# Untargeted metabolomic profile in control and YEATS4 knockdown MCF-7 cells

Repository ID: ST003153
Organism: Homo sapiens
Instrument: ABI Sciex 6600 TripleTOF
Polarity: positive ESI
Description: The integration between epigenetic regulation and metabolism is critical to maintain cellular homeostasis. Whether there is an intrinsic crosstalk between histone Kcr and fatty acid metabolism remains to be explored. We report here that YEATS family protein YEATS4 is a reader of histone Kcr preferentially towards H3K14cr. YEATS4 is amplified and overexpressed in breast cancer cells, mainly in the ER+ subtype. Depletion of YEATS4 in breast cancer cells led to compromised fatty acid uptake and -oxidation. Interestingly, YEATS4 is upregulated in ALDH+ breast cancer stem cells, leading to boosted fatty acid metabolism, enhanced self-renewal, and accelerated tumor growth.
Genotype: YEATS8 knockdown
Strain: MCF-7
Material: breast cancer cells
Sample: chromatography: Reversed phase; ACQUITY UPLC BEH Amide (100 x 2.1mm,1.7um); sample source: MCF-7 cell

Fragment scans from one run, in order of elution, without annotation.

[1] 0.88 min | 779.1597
'184.0798': 630
'704.5541': 999

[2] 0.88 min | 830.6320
'184.0817': 999
'647.5411': 43
'732.5696': 29
'771.5422': 57
'778.5848': 43
'779.5811': 203
'812.6461': 29

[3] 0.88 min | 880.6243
'72.0420': 45
'148.1952': 45
'161.8026': 45
'184.0798': 290
'186.0931': 90
'201.9939': 45
'392.3040': 90
'428.3789': 45
'542.2773': 45
'631.4704': 45
'647.5197': 90
'656.3937': 45
'698.4236': 45
'712.0945': 45
'732.5126': 45
'739.5433': 45
'771.5149': 90
'780.5624': 45
'782.6133': 45
'794.9872': 45
'821.5161': 45
'828.8676': 45
'830.6083': 999
'831.5563': 45
'853.5803': 45
'862.4846': 45
'863.6035': 90
'880.6235': 550

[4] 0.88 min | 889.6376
'129.9223': 250
'159.9594': 250
'184.0760': 999
'185.0822': 250
'189.2002': 250
'201.0183': 250
'379.6615': 250
'393.9424': 250
'499.8505': 214
'505.2758': 214
'506.0974': 214
'584.5209': 250
'625.0839': 250
'730.5551': 250
'734.8042': 250
'781.6465': 250
'807.5701': 250
'809.6202': 250
'829.5798': 250
'830.5637': 250
'831.0214': 250
'832.6022': 250
'833.6244': 250
'834.5986': 250
'854.5660': 250
'864.0620': 250
'871.6051': 250
'886.9196': 500

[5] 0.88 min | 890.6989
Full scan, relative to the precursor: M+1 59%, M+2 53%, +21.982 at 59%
'67.0536': 33
'161.9027': 33
'184.0798': 379
'185.0880': 33
'188.0730': 33
'427.2481': 33
'429.0365': 33
'435.6963': 33
'471.2397': 33
'516.9647': 33
'566.7654': 33
'594.0630': 28
'594.3953': 28
'595.8833': 28
'600.9025': 28
'601.3263': 28
'603.3647': 28
'603.5305': 28
'604.0450': 28
'611.7929': 28
'635.0459': 33
'707.4331': 33
'775.5095': 33
'795.6689': 33
'833.5960': 33
'871.5637': 33
'873.6393': 33
'890.6989': 999

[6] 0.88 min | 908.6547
'184.0779': 402
'291.7013': 101
'558.8006': 101
'609.6535': 86
'610.4831': 86
'610.7783': 86
'611.2889': 86
'612.7457': 86
'612.9927': 86
'614.0614': 86
'615.9957': 86
'616.6202': 86
'617.6152': 86
'623.1950': 86
'628.8845': 86
'629.9704': 86
'636.4314': 101
'728.8657': 101
'804.5815': 101
'810.6162': 101
'849.5654': 101
'852.3572': 101
'853.5844': 101
'864.5908': 101
'869.8676': 101
'890.6821': 616
'891.6386': 101
'908.6602': 999

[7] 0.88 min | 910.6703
'92.0312': 124
'141.9729': 62
'184.0760': 249
'208.1744': 62
'212.8970': 62
'262.0507': 62
'281.1745': 62
'305.8307': 62
'438.1139': 62
'528.7097': 62
'552.0472': 62
'627.1094': 53
'627.3417': 53
'629.4132': 53
'631.0467': 53
'631.1491': 53
'633.8671': 53
'641.4224': 53
'644.8617': 53
'645.2294': 53
'706.2375': 62
'805.2873': 62
'837.1664': 62
'853.5967': 62
'855.5729': 62
'907.8216': 62
'908.6687': 249
'910.6779': 999

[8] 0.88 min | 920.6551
'73.0355': 191
'88.9087': 191
'115.9098': 191
'154.9321': 191
'177.8188': 191
'184.0932': 191
'185.9148': 191
'228.8771': 381
'281.3135': 191
'287.8068': 191
'364.7715': 191
'374.6642': 191
'501.1427': 191
'512.3799': 191
'594.1349': 191
'633.1455': 164
'633.8423': 164
'639.0328': 164
'804.2706': 191
'806.5081': 191
'822.5878': 191
'852.6855': 191
'886.0451': 191
'892.6041': 191
'901.0086': 191
'903.5922': 191
'910.6566': 999
'920.6502': 763

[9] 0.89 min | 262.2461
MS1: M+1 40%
'70.0660': 162
'76.0358': 139
'83.0955': 139
'84.0565': 139
'86.0629': 139
'88.0784': 486
'95.0498': 139
'98.0992': 139
'102.0978': 162
'117.0715': 162
'123.0598': 324
'144.0838': 162
'156.1834': 139
'160.0997': 139
'160.7957': 139
'176.0465': 139
'179.1178': 139
'184.2150': 139
'188.0786': 139
'188.8484': 139
'191.2430': 139
'197.1317': 139
'198.0701': 162
'198.9492': 139
'199.1297': 139
'200.2080': 999
'234.0811': 162
'244.2367': 162

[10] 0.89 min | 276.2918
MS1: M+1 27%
'42.0092': 53
'44.0519': 53
'57.0676': 105
'70.0672': 105
'71.0719': 53
'84.0835': 105
'88.0797': 53
'89.0823': 53
'90.0826': 53
'91.0576': 105
'102.0936': 53
'106.0924': 53
'108.0965': 105
'134.1009': 53
'143.0852': 53
'146.9965': 53
'151.1748': 53
'154.1353': 53
'176.1509': 45
'177.0848': 53
'180.0105': 45
'181.0509': 45
'205.0773': 53
'218.1350': 53
'229.1491': 53
'233.1703': 53
'258.2875': 105
'276.2915': 999

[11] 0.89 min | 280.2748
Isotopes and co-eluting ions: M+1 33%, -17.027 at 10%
'43.0208': 72
'56.0529': 36
'57.0697': 181
'58.0731': 109
'59.0539': 36
'64.0071': 36
'65.0400': 109
'67.0569': 72
'68.0515': 36
'69.0685': 72
'79.0565': 72
'82.0648': 72
'93.0803': 36
'95.0882': 36
'101.0610': 109
'103.0400': 36
'105.0772': 36
'107.0746': 36
'122.0377': 72
'149.0277': 981
'150.0296': 999
'150.8898': 36
'151.0953': 36
'177.0436': 36
'201.0540': 109
'202.0496': 389
'258.2740': 72
'276.2822': 109

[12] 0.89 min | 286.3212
'41.0456': 37
'57.0707': 73
'62.0634': 73
'69.0685': 73
'71.0873': 73
'73.0318': 37
'80.1134': 37
'81.0748': 37
'85.1034': 37
'99.0466': 37
'111.0415': 37
'115.0971': 37
'118.0696': 37
'145.0757': 37
'149.0311': 37
'150.0330': 73
'152.0868': 37
'201.0480': 37
'202.0556': 37
'212.2452': 183
'228.2373': 37
'229.0980': 37
'230.2545': 999
'235.1122': 37
'250.2628': 73
'254.9982': 37
'280.1100': 73
'286.3254': 325

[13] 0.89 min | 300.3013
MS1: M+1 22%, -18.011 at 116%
'43.0559': 119
'44.0510': 47
'55.0526': 119
'56.0508': 429
'57.0718': 213
'60.0441': 119
'67.0558': 322
'69.0720': 326
'70.0648': 119
'71.0885': 119
'72.0455': 71
'79.0565': 450
'81.0710': 157
'82.0674': 135
'83.0878': 267
'85.1021': 95
'86.0602': 71
'93.0735': 358
'95.0896': 146
'96.0816': 71
'97.1065': 95
'107.0891': 164
'109.1055': 95
'121.1064': 71
'230.2588': 71
'252.2744': 503
'264.2710': 367
'282.2852': 999

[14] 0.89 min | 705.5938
'184.0796': 999
'185.0820': 127

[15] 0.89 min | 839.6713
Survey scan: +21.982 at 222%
'184.0815': 494
'185.0820': 60
'705.5571': 999

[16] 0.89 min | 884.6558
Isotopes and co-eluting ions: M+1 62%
'184.0815': 422
'185.0763': 16
'385.2844': 31
'608.4147': 16
'701.5685': 16
'780.5812': 16
'800.5913': 16
'825.6087': 16
'862.6570': 524
'867.5635': 16
'881.9283': 16
'884.6558': 999

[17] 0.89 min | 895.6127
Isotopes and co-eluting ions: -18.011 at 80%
'72.0145': 112
'157.9941': 56
'167.9940': 56
'179.9143': 56
'184.0834': 224
'208.1336': 56
'212.7553': 56
'252.7568': 56
'257.2383': 56
'258.0956': 56
'318.6562': 56
'320.3091': 56
'337.2768': 56
'339.3111': 56
'341.2217': 56
'342.2349': 56
'344.1562': 56
'345.1216': 56
'347.1715': 56
'349.2827': 56
'363.7464': 56
'385.3037': 112
'549.6454': 112
'711.3626': 112
'840.6376': 112
'877.6265': 112
'884.6642': 999
'895.6203': 823

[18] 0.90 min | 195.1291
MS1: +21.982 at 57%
'44.0137': 88
'45.0359': 999
'55.0192': 103
'84.0861': 88
'86.1124': 88
'87.0513': 88
'89.0638': 412
'92.8635': 88
'92.9773': 88
'94.9471': 88
'98.0226': 88
'107.0906': 103
'121.1033': 206
'134.1009': 88
'135.0595': 88
'135.8676': 88
'138.1244': 88
'139.1288': 103
'139.9522': 88
'141.0900': 88
'144.9133': 88
'145.9148': 88
'148.0480': 88
'152.0400': 88
'152.9320': 88
'155.8008': 88
'156.9237': 88
'160.0784': 88

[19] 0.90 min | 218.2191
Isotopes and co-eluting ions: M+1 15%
'41.0420': 62
'42.0356': 123
'43.0549': 185
'44.0501': 123
'45.0368': 123
'57.0718': 309
'58.0677': 123
'62.0623': 62
'70.0648': 470
'71.0849': 185
'72.0336': 62
'86.0602': 123
'86.9871': 62
'88.0771': 999
'102.0936': 333
'106.0909': 357
'118.0452': 62
'130.0695': 62
'131.0652': 62
'144.0871': 123
'145.0808': 123
'146.0609': 62
'147.0596': 123
'154.1684': 62
'156.1817': 123
'174.0903': 62
'200.2080': 247
'218.2160': 438

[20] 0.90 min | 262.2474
'42.0383': 63
'45.0330': 63
'57.0718': 63
'69.0685': 63
'70.0731': 188
'71.0896': 63
'72.0825': 63
'88.0771': 405
'102.0907': 314
'112.0121': 63
'117.0761': 125
'121.1080': 63
'124.0549': 63
'142.1604': 125
'156.1781': 63
'166.0379': 63
'168.8146': 54
'170.0696': 54
'170.9137': 54
'172.1026': 54
'174.1942': 54
'174.9908': 54
'200.2080': 999
'202.7774': 63
'218.2056': 63
'234.0833': 63
'244.2125': 63
'262.2507': 188

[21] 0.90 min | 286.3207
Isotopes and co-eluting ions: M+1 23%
'43.0577': 56
'44.0529': 84
'57.0707': 84
'58.0667': 28
'60.0451': 28
'62.0612': 56
'67.0558': 28
'69.0708': 56
'70.0695': 28
'71.0896': 28
'81.0710': 28
'82.0648': 28
'83.0519': 28
'85.1021': 56
'88.0824': 28
'95.0896': 28
'120.0509': 28
'123.1097': 56
'212.2431': 112
'216.8190': 28
'229.8772': 56
'230.2545': 999
'238.2645': 28
'261.1389': 28
'262.2507': 28
'268.2796': 56
'269.1158': 56
'286.3230': 377

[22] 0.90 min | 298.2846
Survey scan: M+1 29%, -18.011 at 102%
'55.0557': 542
'56.0508': 502
'60.0473': 201
'61.0150': 201
'67.0569': 301
'69.0720': 301
'74.0986': 201
'79.0578': 401
'81.0685': 722
'82.0686': 201
'83.0903': 301
'87.0448': 201
'93.0735': 201
'94.0645': 201
'95.0882': 401
'96.0830': 201
'97.1023': 201
'107.0935': 201
'109.1070': 301
'119.0858': 301
'121.1064': 201
'124.1097': 201
'136.0675': 810
'230.2588': 650
'250.2605': 401
'262.2666': 301
'280.2700': 999
'286.3349': 301

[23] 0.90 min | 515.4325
'71.0873': 144
'72.8985': 144
'83.0852': 144
'89.0107': 144
'140.8597': 144
'143.0196': 999
'161.0346': 144
'250.2672': 287
'279.7596': 144
'280.2888': 144
'298.3463': 144
'299.0337': 123
'300.1843': 123
'300.3109': 123
'303.2381': 123
'304.1516': 123
'307.0851': 144
'307.3512': 123
'312.3085': 123
'315.1437': 123
'318.7691': 123
'322.6802': 144
'322.8822': 123
'323.7111': 123
'325.7015': 123
'327.3522': 123
'328.1944': 123
'329.8463': 123

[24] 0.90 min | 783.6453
'86.0994': 27
'184.0777': 999
'185.0820': 121

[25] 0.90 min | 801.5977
'86.1020': 33
'184.0796': 451
'185.0820': 50
'742.4844': 33
'783.5996': 999

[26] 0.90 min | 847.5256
'129.9398': 150
'172.1506': 150
'184.0758': 999
'185.0724': 150
'206.8400': 150
'221.0924': 150
'247.2615': 150
'262.2871': 150
'276.9881': 150
'295.1048': 300
'328.6528': 150
'370.1293': 150
'376.3250': 150
'389.8189': 150
'471.9442': 150
'536.4019': 150
'562.5436': 150
'574.8196': 150
'704.5645': 300
'706.5803': 450
'726.5561': 300
'766.4555': 300
'788.4854': 300
'801.6534': 450
'804.5647': 300
'822.5305': 300
'829.6072': 300
'830.5871': 300

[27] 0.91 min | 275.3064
'41.0384': 48
'42.0338': 34
'43.0558': 164
'44.0491': 105
'57.0707': 254
'58.0741': 123
'62.0612': 27
'70.0672': 574
'71.0884': 229
'72.0908': 72
'85.1020': 82
'86.1072': 27
'88.0797': 821
'89.0810': 351
'102.0921': 294
'103.1014': 61
'106.0894': 707
'107.0906': 194
'213.2475': 51
'231.2642': 94
'257.2766': 999

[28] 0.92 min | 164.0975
'48.0537': 48
'48.9247': 48
'52.8999': 48
'53.0370': 48
'54.0210': 48
'55.0547': 48
'61.0128': 56
'68.0202': 56
'78.0401': 169
'80.0518': 282
'93.0545': 56
'94.0400': 113
'96.0485': 169
'106.0257': 56
'107.0775': 56
'108.0672': 56
'118.0696': 56
'119.0275': 56
'120.0447': 113
'121.0569': 113
'122.0656': 113
'123.0567': 999
'129.1080': 48
'130.0887': 48
'131.0796': 113
'135.0627': 56
'162.0903': 56
'164.1004': 401

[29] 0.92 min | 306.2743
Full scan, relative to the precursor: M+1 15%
'69.0708': 250
'72.0825': 500
'74.0598': 500
'88.0770': 500
'91.1206': 250
'102.0949': 250
'107.0760': 250
'113.9240': 250
'121.9818': 500
'123.0614': 250
'132.1066': 500
'143.8831': 500
'146.1219': 250
'164.0968': 500
'188.1768': 214
'190.1484': 214
'200.2099': 749
'203.8153': 214
'204.1625': 214
'218.1827': 250
'226.1930': 500
'244.2454': 749
'258.2807': 500
'260.2290': 999
'272.0609': 250
'288.1140': 250
'288.2404': 250
'306.2778': 749

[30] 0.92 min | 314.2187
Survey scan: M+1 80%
'57.0697': 666
'70.0660': 999
'81.0722': 333
'88.0784': 333
'89.0558': 333
'126.8932': 333
'132.8636': 333
'133.0872': 333
'136.0658': 666
'141.1033': 999
'145.0587': 333
'183.1103': 333
'185.0380': 285
'187.1488': 285
'189.1053': 285
'189.8849': 285
'192.8828': 285
'194.8219': 285
'196.0813': 285
'217.1563': 333
'229.1362': 333
'234.1154': 333
'244.2432': 333
'278.2970': 333
'280.1193': 333
'295.0468': 333
'296.3010': 333
'306.2753': 333

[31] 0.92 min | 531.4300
'57.0760': 109
'69.0720': 109
'71.0872': 217
'72.0741': 109
'73.0270': 217
'77.0057': 217
'83.0865': 109
'85.1033': 109
'97.1051': 217
'99.1179': 217
'105.0037': 999
'111.1199': 217
'113.1349': 217
'121.0754': 109
'123.0115': 217
'125.1263': 109
'128.8526': 109
'149.0276': 435
'149.1323': 109
'156.0253': 109
'156.1482': 217
'174.0661': 109
'179.1610': 109
'201.7759': 109
'230.9630': 109
'231.9551': 109
'273.1956': 217
'345.2390': 217

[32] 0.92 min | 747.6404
'86.0993': 41
'184.0815': 999
'185.0839': 194
'186.0832': 33

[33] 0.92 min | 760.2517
'184.0795': 999
'185.0820': 115
'186.0871': 26
'747.6052': 28

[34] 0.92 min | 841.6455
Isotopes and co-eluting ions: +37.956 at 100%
'184.0795': 325
'185.0800': 40
'700.5710': 50
'759.6151': 54
'760.6187': 999

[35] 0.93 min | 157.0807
'43.0384': 44
'69.0569': 44
'70.0661': 44
'77.0416': 89
'78.0378': 44
'79.0279': 44
'94.0101': 44
'96.0556': 44
'100.0099': 44
'103.0502': 89
'111.0742': 38
'111.9647': 38
'112.0866': 44
'113.0439': 38
'114.8666': 38
'115.0490': 38
'115.8826': 38
'116.0097': 38
'117.0595': 44
'118.1080': 38
'123.0553': 44
'128.0596': 44
'129.0539': 44
'130.0665': 999
'137.1008': 44
'140.0172': 44
'154.9986': 44
'157.0824': 177

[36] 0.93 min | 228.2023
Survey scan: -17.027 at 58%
'43.0578': 228
'46.0641': 114
'55.0579': 228
'57.0729': 228
'63.0093': 114
'67.0570': 771
'71.0542': 114
'79.0554': 228
'81.0698': 820
'83.0891': 228
'84.0849': 228
'88.0706': 114
'91.0550': 228
'93.0777': 114
'95.0897': 999
'97.0914': 228
'98.0868': 114
'101.0371': 114
'108.0659': 228
'109.1071': 342
'117.0626': 114
'123.0865': 114
'129.1034': 114
'131.0686': 114
'133.1020': 114
'143.0652': 456
'144.0738': 228
'155.1701': 114

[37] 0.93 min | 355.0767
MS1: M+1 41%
'45.9964': 65
'73.0475': 130
'81.0762': 65
'83.0879': 65
'86.0617': 65
'95.0870': 65
'107.9257': 65
'109.0294': 65
'114.0052': 65
'117.0641': 65
'121.0385': 65
'123.1177': 65
'128.0071': 65
'131.0895': 65
'141.0718': 130
'153.0087': 65
'161.0955': 65
'169.0834': 65
'176.0728': 65
'181.0757': 65
'192.2298': 65
'197.0688': 130
'201.0642': 65
'205.2305': 65
'207.0607': 65
'214.0264': 65
'261.0349': 999
'273.0962': 130

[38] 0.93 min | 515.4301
'55.0224': 186
'89.0082': 280
'115.0233': 186
'143.0181': 999
'146.9132': 93
'161.0277': 186
'161.1401': 93
'166.9357': 93
'167.9250': 93
'170.8882': 93
'172.0586': 93
'176.7859': 93
'178.9582': 93
'191.9065': 93
'234.9961': 93
'237.1511': 93
'241.0911': 93
'241.7527': 93
'241.9013': 93
'256.1241': 93
'259.1514': 93
'281.7640': 93
'282.1722': 93
'329.2267': 186
'349.4013': 186
'458.3331': 186
'462.4129': 186
'497.3746': 186

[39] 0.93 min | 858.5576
'143.0215': 81
'184.0779': 999
'185.0822': 40
'192.2357': 40
'208.0386': 40
'212.1247': 40
'218.8166': 81
'230.0118': 40
'237.1987': 40
'244.2194': 40
'250.8348': 40
'252.7571': 40
'255.1736': 40
'258.9749': 40
'259.1649': 40
'262.0644': 121
'264.1183': 40
'283.1788': 81
'318.0949': 81
'423.0205': 40
'427.8556': 40
'461.2351': 40
'469.0306': 40
'571.7952': 40
'779.5460': 81
'799.5627': 121
'840.6021': 81
'855.9677': 81

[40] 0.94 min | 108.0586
'54.0355': 109
'81.0471': 999

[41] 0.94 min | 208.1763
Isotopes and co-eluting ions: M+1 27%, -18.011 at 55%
'41.0421': 52
'42.0411': 52
'45.0340': 105
'54.0324': 52
'57.0337': 52
'58.0464': 52
'59.0508': 157
'69.0744': 105
'74.0636': 52
'79.0516': 52
'81.0471': 209
'91.0564': 999
'92.0353': 52
'93.0601': 52
'95.0609': 52
'98.1021': 52
'105.0701': 105
'108.0630': 52
'115.0746': 105
'117.0762': 157
'119.0737': 52
'120.0864': 209
'129.0699': 52
'131.0895': 105
'134.1011': 105
'190.1700': 157
'193.1506': 157
'208.1724': 500

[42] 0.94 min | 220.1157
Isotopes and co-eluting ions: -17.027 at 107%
'41.0412': 115
'42.0338': 115
'63.0561': 115
'70.0696': 115
'77.0404': 115
'86.0617': 115
'92.0542': 115
'93.0641': 115
'94.0715': 115
'98.0993': 115
'102.0085': 115
'109.1101': 115
'116.0475': 115
'120.0633': 115
'121.0834': 115
'129.0571': 230
'130.0761': 115
'132.0680': 115
'133.0534': 115
'145.0877': 115
'147.0700': 230
'157.0771': 999
'158.0880': 230
'167.0665': 346
'175.0914': 230
'185.0708': 346
'203.0860': 230
'205.1681': 230

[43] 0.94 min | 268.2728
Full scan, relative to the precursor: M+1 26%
'45.0321': 101
'55.0568': 50
'59.0475': 251
'67.0352': 50
'69.0709': 50
'73.0307': 251
'79.9023': 50
'87.0291': 50
'89.0625': 101
'94.0524': 50
'97.0927': 50
'98.9936': 101
'100.0746': 50
'103.0445': 50
'109.1042': 101
'111.0164': 50
'123.0475': 50
'134.0962': 50
'136.0627': 999
'138.0998': 50
'147.0308': 50
'157.0789': 50
'163.0187': 101
'178.2239': 50
'187.0414': 50
'193.8074': 50
'194.1245': 50
'223.9816': 151

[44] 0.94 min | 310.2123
'43.0218': 147
'57.0729': 221
'59.0518': 147
'86.0969': 147
'91.0577': 147
'101.0640': 221
'114.0592': 147
'114.9691': 74
'121.1050': 74
'123.0849': 74
'124.0551': 74
'124.9458': 74
'125.0699': 74
'126.0967': 74
'131.0927': 74
'136.0660': 147
'149.0948': 147
'180.0729': 294
'181.0568': 147
'193.1077': 147
'198.0822': 147
'208.1501': 147
'218.1208': 221
'236.1329': 221
'254.1510': 147
'292.2177': 147
'293.1433': 147
'310.2113': 999

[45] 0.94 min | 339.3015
'41.0412': 333
'43.0550': 333
'54.0613': 333
'55.0558': 666
'57.0337': 666
'67.0570': 666
'69.0744': 666
'71.0885': 333
'77.9484': 333
'81.0736': 333
'83.0891': 666
'85.0672': 333
'87.0659': 333
'93.0736': 333
'95.0870': 999
'97.1038': 999
'98.8971': 333
'101.0611': 666
'104.9967': 333
'107.0893': 333
'108.1156': 333
'109.1057': 333
'111.1157': 666
'117.0671': 333
'121.1097': 666
'123.0584': 666
'125.0998': 333
'135.1250': 333

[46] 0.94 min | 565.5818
'59.0497': 333
'71.0874': 333
'75.0647': 333
'83.0879': 666
'103.9266': 333
'123.9847': 333
'139.9407': 333
'173.1406': 333
'174.1833': 666
'240.2473': 333
'250.1675': 333
'281.3159': 333
'282.2856': 666
'283.7135': 333
'299.3161': 999
'307.9752': 333
'309.3430': 666
'310.3227': 333
'325.3419': 333
'327.3501': 666
'350.7897': 333
'370.0378': 333
'406.3538': 333
'428.7165': 333
'449.1399': 333
'451.0959': 333
'456.2414': 333
'565.5784': 999

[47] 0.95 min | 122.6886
'53.0411': 77
'78.0365': 387
'80.0531': 999
'96.0472': 24

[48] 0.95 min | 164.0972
'53.0391': 132
'78.0353': 257
'80.0519': 999
'106.0317': 22
'123.0584': 231
'164.0988': 23

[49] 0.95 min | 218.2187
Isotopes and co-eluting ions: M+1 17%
'41.0402': 157
'42.0375': 52
'43.0577': 157
'44.0529': 105
'45.0349': 210
'54.0355': 52
'55.0589': 52
'57.0708': 392
'67.0570': 52
'70.0661': 360
'71.0873': 262
'81.0673': 52
'85.0633': 52
'88.0758': 999
'93.0424': 52
'95.0897': 52
'100.9043': 52
'102.0922': 210
'106.0867': 312
'107.0311': 52
'118.0713': 105
'131.0685': 105
'144.0873': 262
'145.0775': 420
'147.0614': 105
'174.1869': 157
'200.2022': 262
'218.2161': 762

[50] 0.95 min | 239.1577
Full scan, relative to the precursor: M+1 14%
'43.0181': 60
'45.0349': 999
'50.0011': 60
'50.9837': 60
'57.0697': 60
'59.0507': 60
'60.0539': 60
'67.0317': 60
'72.0718': 60
'74.0635': 60
'81.0698': 121
'87.0461': 60
'89.0638': 242
'95.0828': 60
'113.0498': 60
'116.9196': 60
'123.0568': 60
'124.0629': 60
'126.0604': 60
'133.0728': 60
'136.0594': 60
'138.0749': 60
'144.0805': 60
'145.0792': 60
'147.1074': 60
'152.0748': 121
'181.0813': 121
'218.2161': 121

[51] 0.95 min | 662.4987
'57.0347': 71
'89.0625': 71
'99.0872': 71
'101.1006': 142
'115.0745': 71
'126.9614': 71
'175.1434': 71
'183.9120': 71
'184.0779': 356
'223.1032': 71
'233.1748': 142
'237.2138': 71
'246.0169': 71
'253.1727': 71
'280.2655': 71
'293.7161': 71
'365.4507': 71
'387.2983': 71
'390.2328': 71
'403.9661': 71
'419.7316': 71
'440.9422': 71
'445.2406': 71
'466.6594': 71
'470.1359': 71
'470.4010': 71
'478.7560': 71
'521.4766': 999
